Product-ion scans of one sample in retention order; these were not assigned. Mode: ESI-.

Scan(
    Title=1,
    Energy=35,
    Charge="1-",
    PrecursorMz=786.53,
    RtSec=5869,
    msms=[(699.49, 100.0), (700.43, 69.5), (419.30, 16.9), (420.33, 7.7), (283.42, 6.5), (417.30, 4.7), (415.28, 4.1), (456.15, 3.5), (437.34, 3.4), (438.51, 2.8)]
)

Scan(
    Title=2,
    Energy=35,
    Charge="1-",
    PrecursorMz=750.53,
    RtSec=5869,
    msms=[(690.49, 100.0), (689.89, 27.8)]
)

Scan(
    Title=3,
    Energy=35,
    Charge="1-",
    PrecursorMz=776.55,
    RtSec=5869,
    msms=[(716.44, 100.0), (689.57, 2.3)]
)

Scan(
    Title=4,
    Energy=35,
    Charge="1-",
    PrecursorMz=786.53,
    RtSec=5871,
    msms=[(699.41, 100.0), (419.37, 16.2), (283.37, 7.8), (456.25, 4.9), (437.29, 4.6), (415.25, 4.2), (417.39, 3.9), (455.29, 2.2)]
)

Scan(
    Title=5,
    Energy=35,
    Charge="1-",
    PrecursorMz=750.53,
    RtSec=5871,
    msms=[(690.60, 100.0), (689.90, 22.0)]
)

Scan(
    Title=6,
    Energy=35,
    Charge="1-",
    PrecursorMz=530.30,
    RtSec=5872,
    msms=[(480.37, 100.0)]
)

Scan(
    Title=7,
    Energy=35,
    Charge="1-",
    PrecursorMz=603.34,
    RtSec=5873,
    msms=[(255.27, 100.0), (503.05, 34.7), (256.26, 20.5), (504.13, 11.9), (429.17, 5.4), (430.29, 2.6), (191.04, 2.2)]
)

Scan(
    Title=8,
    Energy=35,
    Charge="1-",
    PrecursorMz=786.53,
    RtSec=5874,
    msms=[(699.44, 100.0), (419.36, 14.1), (283.39, 6.2), (456.28, 6.0), (437.42, 4.4), (417.25, 4.1), (415.25, 3.6), (279.33, 3.5), (455.30, 2.7), (281.38, 2.5)]
)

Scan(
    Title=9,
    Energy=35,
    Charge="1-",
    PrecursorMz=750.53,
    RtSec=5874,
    msms=[(690.57, 100.0), (689.96, 42.7)]
)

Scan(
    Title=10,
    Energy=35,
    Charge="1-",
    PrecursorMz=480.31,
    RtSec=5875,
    msms=[(255.24, 100.0)]
)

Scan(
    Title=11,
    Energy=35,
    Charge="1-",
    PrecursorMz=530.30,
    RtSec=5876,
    msms=[(480.30, 100.0)]
)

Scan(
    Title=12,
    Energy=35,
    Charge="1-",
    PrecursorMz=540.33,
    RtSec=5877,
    msms=[(480.30, 100.0), (255.31, 2.0)]
)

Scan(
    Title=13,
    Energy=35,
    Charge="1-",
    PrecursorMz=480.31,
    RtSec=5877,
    msms=[(255.23, 100.0)]
)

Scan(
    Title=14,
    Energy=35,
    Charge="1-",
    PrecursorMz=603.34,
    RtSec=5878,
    msms=[(255.25, 100.0), (503.06, 36.1), (256.25, 19.8), (504.17, 9.8), (429.17, 7.4), (402.85, 4.8), (191.15, 2.7), (430.19, 2.1)]
)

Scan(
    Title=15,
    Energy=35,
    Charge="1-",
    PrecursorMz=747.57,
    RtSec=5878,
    msms=[(687.63, 100.0)]
)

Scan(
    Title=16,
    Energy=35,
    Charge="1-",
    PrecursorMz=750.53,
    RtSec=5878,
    msms=[(691.55, 100.0), (690.55, 20.0), (701.88, 4.2), (733.64, 4.0), (701.24, 2.6), (255.42, 2.1), (599.53, 2.0)]
)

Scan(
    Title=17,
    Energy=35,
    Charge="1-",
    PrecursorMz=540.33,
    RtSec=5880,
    msms=[(480.31, 100.0), (255.27, 2.5)]
)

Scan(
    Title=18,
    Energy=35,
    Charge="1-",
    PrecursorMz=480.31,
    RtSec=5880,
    msms=[(255.22, 100.0)]
)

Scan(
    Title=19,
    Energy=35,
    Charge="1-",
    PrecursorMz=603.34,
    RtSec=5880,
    msms=[(255.26, 100.0), (503.13, 39.9), (256.35, 17.3), (504.31, 14.5), (429.23, 7.7), (403.10, 4.0), (430.28, 2.8)]
)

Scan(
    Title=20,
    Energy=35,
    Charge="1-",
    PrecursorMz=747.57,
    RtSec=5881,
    msms=[(687.60, 100.0)]
)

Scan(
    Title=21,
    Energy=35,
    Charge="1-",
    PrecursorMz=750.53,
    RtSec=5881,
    msms=[(691.65, 100.0), (690.93, 43.9), (701.55, 11.7)]
)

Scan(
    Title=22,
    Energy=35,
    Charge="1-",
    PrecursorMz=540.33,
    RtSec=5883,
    msms=[(480.28, 100.0), (255.34, 2.2)]
)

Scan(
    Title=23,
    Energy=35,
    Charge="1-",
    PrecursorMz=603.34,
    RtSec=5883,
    msms=[(255.30, 100.0), (503.10, 39.9), (403.05, 6.5), (429.30, 4.6)]
)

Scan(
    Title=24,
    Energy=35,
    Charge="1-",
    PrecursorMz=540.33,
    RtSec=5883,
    msms=[(480.31, 100.0), (481.33, 82.2)]
)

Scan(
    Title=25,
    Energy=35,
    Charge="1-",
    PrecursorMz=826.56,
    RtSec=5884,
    msms=[(766.56, 100.0), (765.95, 6.4)]
)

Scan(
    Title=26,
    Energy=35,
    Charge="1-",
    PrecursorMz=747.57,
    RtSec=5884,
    msms=[(687.67, 100.0), (687.04, 3.9)]
)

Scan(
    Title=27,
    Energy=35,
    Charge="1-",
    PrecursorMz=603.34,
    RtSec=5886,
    msms=[(255.22, 100.0), (503.25, 40.3), (402.94, 8.9), (429.00, 3.6), (191.08, 2.1)]
)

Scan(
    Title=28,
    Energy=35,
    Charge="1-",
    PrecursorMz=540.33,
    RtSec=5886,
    msms=[(481.31, 100.0), (480.34, 98.8)]
)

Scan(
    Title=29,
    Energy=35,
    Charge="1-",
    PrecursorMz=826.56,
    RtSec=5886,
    msms=[(766.42, 100.0), (303.26, 2.0)]
)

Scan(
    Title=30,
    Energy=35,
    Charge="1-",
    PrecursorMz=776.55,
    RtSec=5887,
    msms=[(717.54, 100.0), (716.51, 33.0), (253.18, 2.9)]
)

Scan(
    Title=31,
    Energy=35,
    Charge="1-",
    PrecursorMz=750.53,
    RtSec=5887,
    msms=[(691.54, 100.0), (690.39, 15.8), (701.60, 5.4)]
)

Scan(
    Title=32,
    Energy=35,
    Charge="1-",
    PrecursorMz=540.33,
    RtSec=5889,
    msms=[(480.33, 100.0), (481.33, 70.8)]
)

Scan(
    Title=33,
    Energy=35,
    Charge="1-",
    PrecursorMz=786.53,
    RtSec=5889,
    msms=[(699.43, 100.0), (700.50, 89.2), (419.33, 17.3), (420.39, 10.5), (283.30, 7.0), (437.33, 5.6), (279.37, 4.8), (457.33, 4.2), (417.32, 4.1), (456.23, 3.9)]
)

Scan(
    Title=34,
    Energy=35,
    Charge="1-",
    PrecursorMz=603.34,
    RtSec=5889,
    msms=[(255.33, 100.0), (503.16, 59.5), (403.02, 14.7), (429.29, 5.1)]
)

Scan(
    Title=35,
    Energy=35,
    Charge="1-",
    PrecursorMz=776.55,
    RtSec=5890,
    msms=[(716.47, 100.0), (688.32, 2.7)]
)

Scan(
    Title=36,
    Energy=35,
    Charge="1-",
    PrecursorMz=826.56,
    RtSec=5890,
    msms=[(766.53, 100.0), (739.61, 2.5), (767.53, 2.0)]
)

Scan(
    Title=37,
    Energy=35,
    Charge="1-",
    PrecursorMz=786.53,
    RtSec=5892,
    msms=[(699.42, 100.0), (700.53, 46.0), (419.37, 12.1), (283.30, 7.5), (415.34, 4.2), (437.26, 4.0), (417.30, 3.8), (420.41, 3.6), (456.26, 3.6), (281.35, 2.7)]
)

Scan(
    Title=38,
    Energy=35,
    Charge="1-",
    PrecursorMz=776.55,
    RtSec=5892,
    msms=[(716.44, 100.0)]
)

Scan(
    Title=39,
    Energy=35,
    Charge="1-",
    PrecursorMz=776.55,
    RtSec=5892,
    msms=[(717.49, 100.0), (716.52, 18.9), (253.33, 2.6), (759.66, 2.2)]
)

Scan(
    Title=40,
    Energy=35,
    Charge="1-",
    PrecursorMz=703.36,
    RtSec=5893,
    msms=[(603.18, 100.0), (255.29, 51.9), (503.14, 29.6), (281.49, 9.7), (502.54, 5.8), (685.03, 5.2), (420.46, 3.7), (241.17, 3.6), (253.41, 2.9), (686.57, 2.7)]
)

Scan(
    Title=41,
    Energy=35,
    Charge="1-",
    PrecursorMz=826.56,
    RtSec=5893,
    msms=[(767.53, 100.0), (766.47, 92.7), (547.29, 16.1), (253.05, 9.5), (311.23, 7.9), (279.29, 6.0), (303.43, 4.6), (545.56, 2.7), (739.35, 2.7), (762.96, 2.6)]
)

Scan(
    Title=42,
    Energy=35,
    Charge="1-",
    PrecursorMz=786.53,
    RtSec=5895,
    msms=[(699.41, 100.0), (419.39, 16.0), (283.34, 7.1), (456.26, 5.8), (417.37, 5.4), (437.32, 4.0), (455.44, 2.6), (415.24, 2.3)]
)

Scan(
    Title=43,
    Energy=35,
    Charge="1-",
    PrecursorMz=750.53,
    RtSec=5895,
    msms=[(690.47, 100.0), (689.84, 20.7)]
)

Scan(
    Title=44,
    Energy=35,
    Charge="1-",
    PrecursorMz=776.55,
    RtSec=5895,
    msms=[(716.43, 100.0)]
)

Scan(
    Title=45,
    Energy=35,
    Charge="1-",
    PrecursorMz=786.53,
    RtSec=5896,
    msms=[(699.48, 100.0), (700.52, 44.2), (419.30, 18.0), (283.16, 6.9), (417.29, 4.6), (437.36, 4.5), (415.19, 4.4), (420.36, 4.0), (456.22, 4.0), (457.35, 2.7)]
)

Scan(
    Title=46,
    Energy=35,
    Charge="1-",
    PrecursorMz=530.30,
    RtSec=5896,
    msms=[(480.30, 100.0)]
)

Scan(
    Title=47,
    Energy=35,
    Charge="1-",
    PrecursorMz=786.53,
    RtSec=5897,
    msms=[(699.40, 100.0), (419.39, 14.1), (283.42, 7.0), (456.34, 6.6), (415.17, 4.3), (437.32, 4.2), (417.31, 4.1), (455.41, 3.9), (454.30, 2.7), (279.34, 2.1)]
)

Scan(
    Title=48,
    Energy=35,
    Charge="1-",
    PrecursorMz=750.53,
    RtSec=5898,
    msms=[(690.49, 100.0), (689.83, 13.6)]
)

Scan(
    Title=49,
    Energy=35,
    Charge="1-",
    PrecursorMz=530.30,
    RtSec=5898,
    msms=[(480.30, 100.0)]
)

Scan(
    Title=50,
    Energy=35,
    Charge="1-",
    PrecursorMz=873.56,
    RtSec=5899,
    msms=[(829.59, 100.0), (459.33, 90.3), (669.47, 86.6), (813.64, 74.6), (832.01, 73.5), (611.05, 73.3), (713.57, 59.2), (617.71, 56.6), (773.02, 41.6), (652.65, 41.0)]
)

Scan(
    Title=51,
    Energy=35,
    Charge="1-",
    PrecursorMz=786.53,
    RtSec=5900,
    msms=[(699.49, 100.0), (419.36, 16.7), (283.35, 7.5), (456.35, 5.7), (437.40, 4.2), (454.18, 3.9), (417.36, 3.8), (415.31, 3.7), (455.35, 3.3)]
)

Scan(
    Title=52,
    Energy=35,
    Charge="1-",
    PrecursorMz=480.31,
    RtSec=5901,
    msms=[(255.21, 100.0), (242.19, 2.4)]
)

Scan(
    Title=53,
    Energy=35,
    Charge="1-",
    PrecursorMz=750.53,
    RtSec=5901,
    msms=[(690.40, 100.0)]
)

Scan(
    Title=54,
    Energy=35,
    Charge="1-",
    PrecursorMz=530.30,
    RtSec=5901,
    msms=[(480.31, 100.0)]
)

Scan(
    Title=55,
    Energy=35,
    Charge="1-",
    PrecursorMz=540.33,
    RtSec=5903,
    msms=[(480.32, 100.0), (255.34, 2.5)]
)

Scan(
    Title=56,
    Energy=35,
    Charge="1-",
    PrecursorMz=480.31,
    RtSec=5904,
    msms=[(255.25, 100.0)]
)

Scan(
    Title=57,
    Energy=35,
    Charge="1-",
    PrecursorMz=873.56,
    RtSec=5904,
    msms=[(737.21, 100.0), (481.16, 64.4), (585.23, 56.7), (837.10, 55.4), (581.52, 41.8), (781.48, 32.2), (283.43, 27.6), (617.62, 27.5), (285.46, 27.0), (430.98, 19.0)]
)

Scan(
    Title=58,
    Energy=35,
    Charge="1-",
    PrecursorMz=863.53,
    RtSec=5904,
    msms=[(827.37, 100.0), (547.26, 56.5), (329.30, 53.8), (279.35, 45.8), (253.07, 34.0), (311.28, 32.3), (591.53, 18.5), (565.31, 15.3), (515.27, 14.1), (293.33, 12.1)]
)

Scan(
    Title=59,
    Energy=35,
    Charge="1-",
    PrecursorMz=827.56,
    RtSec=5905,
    msms=[(766.46, 100.0), (767.52, 75.5), (547.27, 15.8), (253.18, 8.7), (311.38, 8.3), (279.34, 6.4), (591.39, 4.5), (565.28, 3.8), (329.33, 3.6)]
)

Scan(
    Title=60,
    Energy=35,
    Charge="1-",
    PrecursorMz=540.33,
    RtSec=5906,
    msms=[(480.31, 100.0)]
)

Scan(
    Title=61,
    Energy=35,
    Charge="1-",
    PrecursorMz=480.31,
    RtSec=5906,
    msms=[(255.22, 100.0), (242.17, 2.3)]
)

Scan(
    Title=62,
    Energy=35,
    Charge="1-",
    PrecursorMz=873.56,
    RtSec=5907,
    msms=[(591.30, 100.0), (812.33, 98.3), (353.05, 95.9), (765.32, 84.6), (499.17, 78.5), (557.77, 74.4), (669.35, 51.9), (803.44, 48.6), (772.14, 34.2), (399.40, 29.2)]
)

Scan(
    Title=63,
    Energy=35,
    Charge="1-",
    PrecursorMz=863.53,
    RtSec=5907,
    msms=[(827.31, 100.0), (547.27, 54.5), (329.39, 38.4), (279.24, 32.8), (311.32, 19.2), (253.04, 18.9), (515.22, 11.1), (591.43, 8.6), (293.24, 6.2), (742.43, 5.1)]
)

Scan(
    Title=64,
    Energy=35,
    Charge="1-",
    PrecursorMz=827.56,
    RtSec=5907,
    msms=[(766.50, 100.0), (767.53, 78.7), (547.26, 15.3), (311.28, 13.0), (279.18, 12.4), (329.32, 8.7), (253.11, 4.7), (293.28, 4.7), (514.98, 3.7), (740.69, 2.5)]
)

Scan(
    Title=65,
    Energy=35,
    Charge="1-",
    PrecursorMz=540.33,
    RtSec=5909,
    msms=[(480.30, 100.0)]
)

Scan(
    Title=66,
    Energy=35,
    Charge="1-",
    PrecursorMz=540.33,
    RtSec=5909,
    msms=[(480.32, 100.0), (481.28, 33.9)]
)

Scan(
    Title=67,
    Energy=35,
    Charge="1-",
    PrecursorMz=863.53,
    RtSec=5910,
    msms=[(827.27, 100.0), (547.37, 62.8), (279.26, 59.5), (329.39, 58.4), (253.14, 36.5), (311.36, 30.2), (565.42, 24.0), (515.10, 23.5), (591.42, 11.4), (827.88, 8.5)]
)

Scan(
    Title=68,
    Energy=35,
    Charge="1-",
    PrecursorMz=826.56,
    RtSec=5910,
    msms=[(766.44, 100.0)]
)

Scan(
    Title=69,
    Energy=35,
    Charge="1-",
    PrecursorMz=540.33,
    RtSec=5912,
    msms=[(480.33, 100.0), (481.30, 39.6)]
)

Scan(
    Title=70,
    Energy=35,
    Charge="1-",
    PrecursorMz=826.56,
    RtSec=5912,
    msms=[(766.50, 100.0)]
)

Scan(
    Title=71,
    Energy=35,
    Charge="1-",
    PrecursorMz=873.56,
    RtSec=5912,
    msms=[(279.35, 100.0), (712.45, 62.7), (813.51, 58.7), (317.53, 58.4), (812.55, 52.5), (664.64, 45.8), (621.76, 41.4), (255.16, 40.6), (532.34, 37.5), (415.00, 29.2)]
)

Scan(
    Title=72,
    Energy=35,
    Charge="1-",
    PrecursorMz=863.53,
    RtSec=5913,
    msms=[(827.20, 100.0), (828.24, 95.4), (547.36, 85.6), (279.23, 73.1), (329.34, 59.9), (311.38, 59.3), (253.15, 49.7), (548.41, 35.1), (280.40, 30.2), (565.39, 23.0)]
)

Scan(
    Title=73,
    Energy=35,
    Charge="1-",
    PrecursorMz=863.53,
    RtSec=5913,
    msms=[(827.40, 100.0), (547.32, 83.5), (253.07, 71.8), (329.22, 66.6), (828.43, 66.2), (279.24, 64.7), (311.27, 63.1), (280.29, 37.5), (548.21, 34.6), (829.40, 25.3)]
)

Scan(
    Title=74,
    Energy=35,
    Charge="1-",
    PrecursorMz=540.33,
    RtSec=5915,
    msms=[(480.30, 100.0), (481.39, 36.6)]
)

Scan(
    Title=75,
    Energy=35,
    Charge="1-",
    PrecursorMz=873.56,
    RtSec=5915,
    msms=[(712.44, 100.0), (271.25, 87.1), (608.42, 44.5), (813.72, 39.3), (787.47, 37.6), (295.48, 36.8), (456.61, 32.9), (784.22, 32.1), (839.79, 27.4), (818.19, 26.1)]
)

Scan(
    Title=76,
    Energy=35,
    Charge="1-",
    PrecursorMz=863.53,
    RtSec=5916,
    msms=[(828.36, 100.0), (547.30, 82.7), (827.20, 79.5), (279.30, 69.1), (329.33, 49.7), (253.05, 43.9), (548.39, 29.6), (515.04, 24.5), (311.20, 23.9), (592.52, 20.6)]
)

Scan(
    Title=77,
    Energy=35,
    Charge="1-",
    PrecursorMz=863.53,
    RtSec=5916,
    msms=[(329.32, 100.0), (827.27, 89.2), (828.16, 82.6), (311.26, 81.0), (279.18, 56.5), (829.36, 50.5), (253.07, 49.3), (547.24, 45.9), (312.21, 30.5), (565.35, 24.2)]
)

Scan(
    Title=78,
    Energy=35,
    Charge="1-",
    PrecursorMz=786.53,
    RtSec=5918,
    msms=[(699.47, 100.0), (700.42, 57.7), (419.28, 18.5), (283.27, 8.6), (420.44, 6.9), (417.30, 6.1), (437.39, 5.8), (415.31, 3.9), (456.19, 3.0), (457.29, 2.9)]
)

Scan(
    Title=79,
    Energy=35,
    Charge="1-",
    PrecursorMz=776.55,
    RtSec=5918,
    msms=[(716.43, 100.0)]
)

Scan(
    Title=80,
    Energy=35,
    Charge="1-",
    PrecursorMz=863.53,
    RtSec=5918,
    msms=[(827.22, 100.0), (547.20, 79.9), (279.19, 77.7), (828.42, 74.0), (329.28, 54.4), (253.19, 48.1), (311.34, 38.5), (565.39, 31.8), (548.37, 30.1), (280.22, 26.9)]
)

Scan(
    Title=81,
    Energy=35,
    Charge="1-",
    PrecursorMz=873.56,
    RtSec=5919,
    msms=[(712.58, 100.0), (590.76, 62.8), (532.14, 48.3), (829.98, 42.2), (828.52, 41.6), (811.31, 35.2), (405.29, 31.7), (798.55, 31.7), (544.34, 27.1), (858.03, 22.4)]
)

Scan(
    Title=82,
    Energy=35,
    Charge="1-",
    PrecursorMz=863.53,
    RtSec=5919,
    msms=[(827.17, 100.0), (279.26, 69.5), (329.34, 66.2), (829.20, 63.7), (547.41, 59.2), (828.24, 54.2), (311.32, 45.1), (565.17, 44.6), (548.31, 43.2), (515.08, 38.6)]
)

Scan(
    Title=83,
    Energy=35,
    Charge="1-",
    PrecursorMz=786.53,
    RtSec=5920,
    msms=[(699.44, 100.0), (700.48, 53.4), (419.36, 16.2), (283.32, 8.0), (415.33, 4.5), (417.28, 4.0), (456.30, 3.9), (420.36, 3.8), (437.43, 2.6), (279.20, 2.4)]
)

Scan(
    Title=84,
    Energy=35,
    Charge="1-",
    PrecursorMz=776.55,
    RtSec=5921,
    msms=[(716.44, 100.0)]
)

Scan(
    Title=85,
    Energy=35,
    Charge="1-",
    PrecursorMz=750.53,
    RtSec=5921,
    msms=[(691.46, 100.0), (701.81, 7.6), (690.30, 6.1), (707.15, 2.2)]
)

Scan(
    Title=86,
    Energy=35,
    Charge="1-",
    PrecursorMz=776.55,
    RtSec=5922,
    msms=[(717.49, 100.0), (716.75, 20.2), (673.57, 2.8), (699.99, 2.3)]
)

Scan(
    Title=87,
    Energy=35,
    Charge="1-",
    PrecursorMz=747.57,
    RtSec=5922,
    msms=[(687.67, 100.0)]
)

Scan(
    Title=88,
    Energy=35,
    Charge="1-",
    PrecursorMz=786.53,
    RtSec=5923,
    msms=[(699.43, 100.0), (419.43, 12.7), (283.36, 7.4), (456.32, 6.5), (417.25, 4.4), (437.35, 4.3), (415.28, 4.0), (279.35, 2.9), (454.22, 2.0)]
)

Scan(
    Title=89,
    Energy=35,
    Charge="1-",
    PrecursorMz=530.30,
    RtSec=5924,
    msms=[(480.34, 100.0)]
)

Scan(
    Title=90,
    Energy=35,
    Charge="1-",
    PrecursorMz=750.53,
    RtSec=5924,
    msms=[(690.57, 100.0), (689.95, 11.7)]
)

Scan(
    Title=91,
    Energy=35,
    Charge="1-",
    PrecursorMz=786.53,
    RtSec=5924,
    msms=[(699.47, 100.0), (700.40, 95.8), (419.38, 19.8), (283.29, 10.7), (456.23, 9.1), (417.32, 7.1), (420.45, 5.8), (415.33, 5.6), (457.33, 4.8), (284.32, 4.6)]
)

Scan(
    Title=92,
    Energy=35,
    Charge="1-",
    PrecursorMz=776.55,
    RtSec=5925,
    msms=[(716.45, 100.0), (688.22, 2.7)]
)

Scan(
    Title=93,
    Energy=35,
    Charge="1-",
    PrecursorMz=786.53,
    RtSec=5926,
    msms=[(699.40, 100.0), (419.36, 15.8), (456.33, 7.7), (283.35, 6.1), (415.24, 4.4), (417.34, 3.8), (454.18, 3.7), (455.29, 3.1), (437.30, 2.9), (279.30, 2.8)]
)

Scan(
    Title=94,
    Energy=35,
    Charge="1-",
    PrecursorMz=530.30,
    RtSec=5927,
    msms=[(480.31, 100.0)]
)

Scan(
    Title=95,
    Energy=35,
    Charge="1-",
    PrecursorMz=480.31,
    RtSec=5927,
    msms=[(255.26, 100.0), (242.20, 2.6)]
)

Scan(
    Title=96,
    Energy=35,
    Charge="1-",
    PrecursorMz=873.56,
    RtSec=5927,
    msms=[(365.46, 100.0), (807.71, 79.2), (813.22, 50.3), (549.69, 42.3), (419.53, 40.3), (855.56, 36.8), (635.73, 29.8), (787.54, 20.0), (711.88, 16.0), (829.29, 11.7)]
)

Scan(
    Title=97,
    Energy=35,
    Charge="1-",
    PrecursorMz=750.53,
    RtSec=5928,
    msms=[(690.62, 100.0), (689.99, 38.0)]
)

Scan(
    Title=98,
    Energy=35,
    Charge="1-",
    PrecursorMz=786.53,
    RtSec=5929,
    msms=[(699.44, 100.0), (419.27, 14.6), (456.29, 7.5), (283.37, 6.2), (437.33, 4.9), (417.26, 4.6), (415.20, 3.6), (279.24, 2.6), (455.28, 2.5), (281.36, 2.2)]
)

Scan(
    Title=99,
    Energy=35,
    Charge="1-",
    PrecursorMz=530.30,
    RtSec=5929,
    msms=[(480.36, 100.0)]
)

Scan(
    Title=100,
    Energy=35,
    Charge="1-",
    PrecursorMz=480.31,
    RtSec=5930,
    msms=[(255.21, 100.0), (242.11, 2.1)]
)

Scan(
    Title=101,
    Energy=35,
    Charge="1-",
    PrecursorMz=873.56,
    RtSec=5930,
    msms=[(481.37, 100.0), (773.74, 83.0), (649.39, 76.2), (769.75, 72.0), (480.20, 64.9), (829.30, 50.4), (369.47, 50.3), (837.85, 49.2), (590.60, 48.8), (418.36, 46.4)]
)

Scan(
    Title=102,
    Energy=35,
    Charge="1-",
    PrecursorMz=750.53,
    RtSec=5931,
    msms=[(690.43, 100.0)]
)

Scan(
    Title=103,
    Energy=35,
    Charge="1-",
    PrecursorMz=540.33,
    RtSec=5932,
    msms=[(480.30, 100.0), (255.37, 2.5)]
)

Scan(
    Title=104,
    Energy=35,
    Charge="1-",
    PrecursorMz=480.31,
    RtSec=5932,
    msms=[(255.24, 100.0), (242.07, 2.1)]
)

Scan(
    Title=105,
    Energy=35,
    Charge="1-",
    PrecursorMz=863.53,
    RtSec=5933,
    msms=[(827.31, 100.0), (279.33, 44.2), (329.30, 39.8), (547.30, 38.7), (253.17, 28.3), (565.32, 18.4), (311.26, 18.1), (514.95, 14.7), (591.59, 11.2), (293.24, 7.7)]
)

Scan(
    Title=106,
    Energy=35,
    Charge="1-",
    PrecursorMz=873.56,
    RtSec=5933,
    msms=[(854.84, 100.0), (829.31, 80.0), (835.61, 64.4), (255.59, 63.6), (731.92, 50.3), (580.47, 39.7), (805.10, 39.3), (817.33, 37.8), (437.37, 27.2), (285.42, 24.2)]
)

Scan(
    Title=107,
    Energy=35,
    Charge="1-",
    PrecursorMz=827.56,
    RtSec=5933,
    msms=[(766.44, 100.0), (767.56, 68.8), (279.27, 20.6), (547.31, 15.8), (311.32, 15.4), (329.30, 13.7), (591.37, 12.4), (565.23, 8.6), (253.06, 8.4), (515.02, 6.2)]
)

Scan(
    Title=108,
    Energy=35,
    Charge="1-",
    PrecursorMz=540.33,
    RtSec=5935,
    msms=[(480.31, 100.0), (255.31, 2.4)]
)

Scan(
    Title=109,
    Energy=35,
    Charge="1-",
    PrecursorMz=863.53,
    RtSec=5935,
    msms=[(827.29, 100.0), (279.31, 48.9), (547.33, 43.1), (329.39, 40.4), (253.06, 29.0), (311.31, 25.1), (515.19, 20.3), (565.37, 17.1), (591.48, 6.5), (293.15, 5.2)]
)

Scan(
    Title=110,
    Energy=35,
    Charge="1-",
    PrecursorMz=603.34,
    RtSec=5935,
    msms=[(255.32, 100.0), (502.89, 18.8), (429.38, 5.9), (585.41, 2.0)]
)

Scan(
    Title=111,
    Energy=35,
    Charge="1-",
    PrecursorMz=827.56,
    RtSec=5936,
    msms=[(767.55, 100.0), (766.48, 67.0), (547.33, 22.4), (279.40, 21.6), (253.17, 20.3), (311.23, 15.2), (329.39, 15.0), (515.11, 11.4), (565.29, 11.1), (591.40, 10.3)]
)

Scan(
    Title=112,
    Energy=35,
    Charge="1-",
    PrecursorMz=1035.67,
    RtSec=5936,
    msms=[(905.88, 100.0), (989.52, 40.8), (1017.57, 29.5), (874.27, 27.8), (632.57, 20.8)]
)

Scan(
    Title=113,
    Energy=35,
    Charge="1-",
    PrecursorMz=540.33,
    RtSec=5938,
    msms=[(480.29, 100.0), (255.24, 2.1)]
)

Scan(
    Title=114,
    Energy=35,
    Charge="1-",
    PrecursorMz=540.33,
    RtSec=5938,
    msms=[(480.31, 100.0), (481.29, 30.1)]
)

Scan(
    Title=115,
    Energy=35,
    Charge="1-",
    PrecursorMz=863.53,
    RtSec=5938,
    msms=[(827.26, 100.0), (279.28, 59.1), (547.22, 51.8), (329.28, 36.1), (253.05, 33.0), (515.16, 25.8), (311.27, 22.7), (565.23, 10.6), (293.28, 8.2), (591.53, 4.7)]
)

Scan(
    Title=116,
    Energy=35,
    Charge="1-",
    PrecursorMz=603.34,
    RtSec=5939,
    msms=[(255.24, 100.0), (503.07, 19.7), (429.06, 6.2)]
)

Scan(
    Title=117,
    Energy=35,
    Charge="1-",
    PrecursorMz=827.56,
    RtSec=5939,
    msms=[(766.43, 100.0), (767.56, 90.0), (279.34, 29.6), (329.30, 21.9), (547.42, 21.0), (253.13, 20.4), (311.39, 18.2), (515.12, 8.3), (565.37, 8.3), (293.36, 7.5)]
)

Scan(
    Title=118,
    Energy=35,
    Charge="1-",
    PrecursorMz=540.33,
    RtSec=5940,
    msms=[(480.32, 100.0), (481.32, 44.9)]
)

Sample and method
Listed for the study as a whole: food metagenome, blank sample
Acquired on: LTQ-FT (Thermo Fisher Scientific)
Sample: organism: food metagenome; food: Bread
Project: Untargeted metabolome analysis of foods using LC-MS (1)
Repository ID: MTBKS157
